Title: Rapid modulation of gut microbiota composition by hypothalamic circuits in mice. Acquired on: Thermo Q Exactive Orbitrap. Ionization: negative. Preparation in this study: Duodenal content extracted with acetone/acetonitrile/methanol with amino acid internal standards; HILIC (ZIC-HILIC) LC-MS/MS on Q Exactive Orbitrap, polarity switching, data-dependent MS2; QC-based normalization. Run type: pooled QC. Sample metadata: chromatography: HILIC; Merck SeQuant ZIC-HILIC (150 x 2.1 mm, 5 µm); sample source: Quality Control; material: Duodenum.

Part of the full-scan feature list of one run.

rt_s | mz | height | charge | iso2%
621 | 304.236 | 6.3e4 | - | -
621 | 63.993 | 4.2e4 | - | -
621 | 135.022 | 4.1e4 | - | -
624 | 151.027 | 9.1e5 | 1 | -
624 | 444.210 | 7.4e5 | - | -
624 | 217.120 | 7.2e5 | - | -
624 | 124.956 | 5.5e5 | - | -
624 | 114.057 | 3.6e5 | - | -
624 | 118.024 | 3.4e5 | - | -
624 | 375.189 | 3.3e5 | - | -
624 | 354.144 | 2.6e5 | - | -
624 | 249.942 | 2.5e5 | - | -
624 | 403.220 | 2.5e5 | - | -
624 | 248.922 | 2.4e5 | - | -
624 | 112.989 | 2.3e5 | - | -
624 | 267.953 | 2.2e5 | - | -
624 | 329.183 | 2.0e5 | - | -
624 | 371.194 | 1.5e5 | - | -
624 | 114.928 | 1.4e5 | - | -
624 | 144.031 | 1.4e5 | - | -
624 | 387.188 | 1.3e5 | - | -
624 | 179.036 | 9.9e4 | - | -
624 | 236.005 | 8.9e4 | - | -
624 | 442.231 | 8.3e4 | - | -
624 | 88.005 | 7.8e4 | - | -
624 | 417.200 | 6.9e4 | - | -
624 | 173.083 | 6.9e4 | - | -
624 | 121.006 | 5.7e4 | - | -
624 | 295.228 | 5.6e4 | - | -
624 | 132.031 | 5.6e4 | - | -
624 | 156.068 | 5.4e4 | - | -
624 | 202.109 | 4.6e4 | - | -
624 | 82.947 | 4.2e4 | - | -
624 | 212.999 | 4.2e4 | - | -
627 | 206.104 | 9.9e5 | 1 | -
627 | 116.073 | 7.1e5 | - | -
627 | 318.167 | 5.6e5 | - | -
627 | 154.016 | 5.2e5 | - | -
627 | 120.014 | 4.6e5 | - | -
627 | 75.009 | 4.2e5 | - | -
627 | 301.152 | 4.1e5 | - | -
627 | 68.996 | 3.8e5 | - | -
627 | 158.083 | 2.2e5 | - | -
627 | 222.027 | 2.1e5 | - | -
627 | 146.083 | 2.1e5 | - | -
627 | 196.075 | 1.8e5 | - | -
627 | 172.099 | 1.8e5 | - | -
627 | 137.106 | 1.7e5 | - | -
627 | 236.078 | 1.5e5 | - | -
627 | 614.317 | 1.4e5 | 1 | -
627 | 145.052 | 1.3e5 | - | -
627 | 187.099 | 1.3e5 | - | -
627 | 320.129 | 1.3e5 | - | -
627 | 218.104 | 1.1e5 | - | -
627 | 113.001 | 1.1e5 | - | -
627 | 356.141 | 1.0e5 | - | -
627 | 172.026 | 1.0e5 | - | -
627 | 125.002 | 9.7e4 | - | -
627 | 119.025 | 8.5e4 | - | -
627 | 460.241 | 7.8e4 | - | -
627 | 134.896 | 7.6e4 | - | -
627 | 210.070 | 7.5e4 | - | -
627 | 389.247 | 7.1e4 | - | -
627 | 159.031 | 6.6e4 | - | -
627 | 191.057 | 5.9e4 | - | -
627 | 204.067 | 5.7e4 | - | -
627 | 157.038 | 4.8e4 | - | -
627 | 171.067 | 4.5e4 | - | -
627 | 184.062 | 4.1e4 | - | -
630 | 112.042 | 7.0e5 | - | -
630 | 274.141 | 4.8e5 | - | -
630 | 146.047 | 3.7e5 | - | -
630 | 315.168 | 1.8e5 | - | -
630 | 178.052 | 1.6e5 | - | -
630 | 192.067 | 1.2e5 | - | -
630 | 163.041 | 1.2e5 | - | -
630 | 373.173 | 9.9e4 | - | -
630 | 125.000 | 9.7e4 | - | -
630 | 144.925 | 9.6e4 | - | -
630 | 125.037 | 9.5e4 | - | -
630 | 188.094 | 7.2e4 | - | -
630 | 162.024 | 6.9e4 | - | -
630 | 147.013 | 6.0e4 | - | -
630 | 134.001 | 4.8e4 | - | -
634 | 174.909 | 8.3e5 | - | -
634 | 219.015 | 4.7e5 | - | -
634 | 190.055 | 1.6e5 | - | -
634 | 126.032 | 1.1e5 | - | -
634 | 122.087 | 7.3e4 | - | -
637 | 209.067 | 7.2e5 | - | -
637 | 151.062 | 2.5e5 | - | -
637 | 176.039 | 8.1e4 | - | -
637 | 180.017 | 8.0e4 | - | -
637 | 210.078 | 5.0e4 | - | -
640 | 286.853 | 4.8e5 | - | -
640 | 197.067 | 2.9e5 | - | -
640 | 288.851 | 2.8e5 | - | -
640 | 202.893 | 2.8e5 | - | -
640 | 128.953 | 2.6e5 | - | -
640 | 370.815 | 2.4e5 | - | -
